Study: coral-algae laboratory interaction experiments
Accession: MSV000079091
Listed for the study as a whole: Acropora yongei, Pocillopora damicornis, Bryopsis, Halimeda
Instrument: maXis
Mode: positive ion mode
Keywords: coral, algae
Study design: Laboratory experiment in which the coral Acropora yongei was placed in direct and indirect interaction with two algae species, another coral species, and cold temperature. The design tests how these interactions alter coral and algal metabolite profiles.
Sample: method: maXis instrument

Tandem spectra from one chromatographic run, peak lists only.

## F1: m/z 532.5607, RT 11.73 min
90.9796 / 13.9%; 124.0543 / 13.9%; 175.9696 / 22.7%; 226.9602 / 18.3%; 258.0337 / 14.3%; 265.9662 / 13.9%; 270.3027 / 14.6%; 305.1441 / 13.5%; 308.2953 / 19.0%; 333.1469 / 14.3%;
370.7876 / 17.6%; 371.1629 / 13.5%; 392.9345 / 16.5%; 399.1822 / 15.7%; 433.2550 / 16.5%; 460.2945 / 15.4%; 464.3814 / 13.9%; 474.3918 / 16.8%; 488.3721 / 13.5%; 497.3321 / 13.5%;
529.4340 / 18.7%; 532.5535 / 100.0%

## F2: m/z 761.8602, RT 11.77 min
158.9559 / 29.0%; 175.1046 / 27.7%; 203.1130 / 30.3%; 204.1168 / 42.6%; 216.9294 / 27.7%; 226.9491 / 100.0%; 226.9908 / 27.1%; 282.9821 / 26.4%; 294.9597 / 26.4%; 352.9111 / 31.6%;
362.9335 / 23.9%; 363.9341 / 24.5%; 385.2654 / 25.2%; 401.2722 / 23.9%; 406.9475 / 48.4%; 475.4594 / 30.3%; 492.8613 / 25.8%; 496.5892 / 25.2%; 586.8335 / 29.0%; 693.4645 / 24.5%;
758.9692 / 24.5%; 759.5773 / 26.4%

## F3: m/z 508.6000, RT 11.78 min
122.0973 / 21.4%; 127.0680 / 19.5%; 197.0384 / 15.9%; 226.9550 / 19.5%; 249.2305 / 20.9%; 263.1072 / 18.6%; 270.3309 / 20.5%; 284.3452 / 17.3%; 298.9204 / 21.8%; 312.8875 / 24.1%;
372.1769 / 20.0%; 396.2581 / 20.5%; 436.4786 / 16.4%; 475.2994 / 19.1%; 490.5956 / 18.2%; 505.2935 / 18.6%; 506.2549 / 18.6%; 506.5453 / 26.4%; 506.5615 / 34.1%; 506.5734 / 19.1%;
506.9530 / 17.3%; 508.5930 / 100.0%

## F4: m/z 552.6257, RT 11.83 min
172.1073 / 26.3%; 188.9783 / 22.5%; 214.9946 / 21.6%; 226.2360 / 23.9%; 226.2599 / 21.6%; 254.2836 / 76.1%; 254.3195 / 22.1%; 255.2885 / 52.6%; 282.3189 / 100.0%; 283.3089 / 45.1%;
283.3167 / 23.5%; 352.3936 / 43.2%; 367.0309 / 22.5%; 375.0156 / 20.7%; 464.5107 / 52.1%; 484.5401 / 25.3%; 500.9883 / 20.7%; 518.3355 / 23.9%; 520.6266 / 20.7%; 549.4420 / 21.6%;
550.3511 / 19.7%; 550.6187 / 31.4%

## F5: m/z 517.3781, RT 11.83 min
109.1089 / 42.1%; 158.9586 / 50.0%; 174.9411 / 35.1%; 175.9581 / 34.2%; 226.9511 / 34.2%; 232.9205 / 49.1%; 235.1347 / 35.1%; 242.9266 / 35.1%; 251.0975 / 45.6%; 271.3148 / 35.1%;
301.0573 / 35.1%; 339.1918 / 37.7%; 384.8665 / 43.8%; 393.7595 / 37.7%; 401.0322 / 38.6%; 457.3864 / 41.2%; 473.2844 / 36.0%; 514.3734 / 42.1%; 514.4185 / 35.1%; 515.3478 / 33.3%;
515.3956 / 60.5%; 515.4363 / 100.0%

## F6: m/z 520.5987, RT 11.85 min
88.9907 / 90.1%; 163.1548 / 70.5%; 226.9447 / 62.3%; 230.9427 / 80.3%; 236.1473 / 75.4%; 260.1528 / 63.9%; 270.9736 / 80.3%; 271.3108 / 70.5%; 272.9408 / 70.5%; 308.1664 / 83.6%;
315.2463 / 70.5%; 347.3314 / 90.1%; 383.3420 / 80.3%; 385.1932 / 68.8%; 409.2186 / 75.4%; 452.2420 / 77.0%; 514.9675 / 67.2%; 517.2167 / 72.1%; 517.3886 / 100.0%; 517.5197 / 65.6%;
518.3584 / 83.6%; 518.8186 / 67.2%

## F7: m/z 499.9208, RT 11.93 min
90.9778 / 27.9%; 158.9641 / 94.2%; 159.9670 / 17.1%; 183.1288 / 15.5%; 226.9537 / 100.0%; 227.9713 / 22.1%; 229.7875 / 17.1%; 276.1699 / 17.8%; 278.8972 / 17.1%; 304.8430 / 23.6%;
353.0955 / 17.8%; 390.8965 / 16.7%; 398.8731 / 15.9%; 417.1283 / 18.6%; 441.3379 / 17.4%; 445.8057 / 15.5%; 496.5663 / 21.3%; 496.6676 / 18.6%; 497.3349 / 17.1%; 497.5611 / 29.1%;
497.5928 / 20.5%; 498.3483 / 15.1%

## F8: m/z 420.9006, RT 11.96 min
135.0005 / 69.3%; 146.9788 / 68.0%; 149.0955 / 53.3%; 155.1001 / 70.7%; 158.9643 / 50.7%; 216.9234 / 50.7%; 218.9189 / 58.7%; 233.0663 / 100.0%; 240.9111 / 69.3%; 241.1884 / 61.3%;
241.9207 / 58.7%; 266.9411 / 54.7%; 275.1864 / 69.3%; 312.8725 / 68.0%; 320.8601 / 57.3%; 322.2469 / 50.7%; 332.8470 / 57.3%; 356.2334 / 54.7%; 357.1346 / 74.7%; 419.2682 / 60.0%;
419.2795 / 57.3%; 419.3130 / 94.7%

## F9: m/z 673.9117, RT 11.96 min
108.0792 / 22.6%; 129.9848 / 23.2%; 158.9675 / 54.7%; 226.9522 / 100.0%; 247.1000 / 25.3%; 265.9745 / 56.3%; 303.1551 / 24.7%; 331.1950 / 28.4%; 360.0448 / 22.1%; 363.2624 / 25.3%;
380.9452 / 22.6%; 401.9447 / 34.7%; 402.2557 / 22.1%; 420.9421 / 24.2%; 556.8209 / 22.1%; 557.4451 / 22.6%; 607.3821 / 24.2%; 635.5073 / 21.6%; 670.6589 / 22.6%; 671.5315 / 22.6%;
671.7457 / 24.7%; 672.3488 / 24.2%

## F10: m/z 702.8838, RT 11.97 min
158.9663 / 15.7%; 206.9844 / 7.0%; 212.1680 / 7.9%; 226.9534 / 100.0%; 227.9697 / 8.6%; 241.9892 / 8.4%; 247.9168 / 6.3%; 294.9369 / 19.8%; 305.1806 / 7.0%; 324.7184 / 6.3%;
362.9261 / 39.9%; 363.9283 / 8.6%; 364.9437 / 8.4%; 385.2810 / 8.2%; 430.9207 / 18.7%; 431.5038 / 7.3%; 432.9588 / 7.6%; 459.3924 / 7.0%; 480.8372 / 6.3%; 640.5355 / 6.8%;
643.5783 / 6.5%; 699.6863 / 6.5%

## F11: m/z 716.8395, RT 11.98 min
147.9932 / 29.8%; 163.1454 / 23.4%; 180.1016 / 22.2%; 226.9514 / 100.0%; 242.9291 / 25.7%; 375.2437 / 21.6%; 378.9113 / 23.4%; 379.9060 / 32.7%; 379.9323 / 27.5%; 385.1366 / 24.6%;
420.8572 / 22.2%; 422.8499 / 23.4%; 447.3867 / 21.6%; 466.8628 / 39.2%; 467.8729 / 22.8%; 468.8625 / 22.8%; 488.8600 / 24.6%; 641.5977 / 23.4%; 645.8146 / 22.8%; 647.5640 / 24.0%;
674.4860 / 25.7%; 713.6832 / 26.3%

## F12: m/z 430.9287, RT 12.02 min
90.9759 / 14.4%; 96.9646 / 12.0%; 109.9037 / 12.4%; 129.9910 / 12.0%; 130.1588 / 14.7%; 139.0171 / 13.4%; 150.1265 / 15.1%; 158.9644 / 100.0%; 159.9735 / 13.0%; 160.9709 / 17.1%;
179.1499 / 15.1%; 226.9481 / 37.8%; 228.9474 / 16.4%; 289.1755 / 18.7%; 311.2953 / 15.4%; 312.2853 / 13.7%; 319.2344 / 11.7%; 339.1662 / 14.7%; 340.3132 / 12.4%; 361.2302 / 15.4%;
375.3159 / 13.4%; 429.3189 / 19.4%
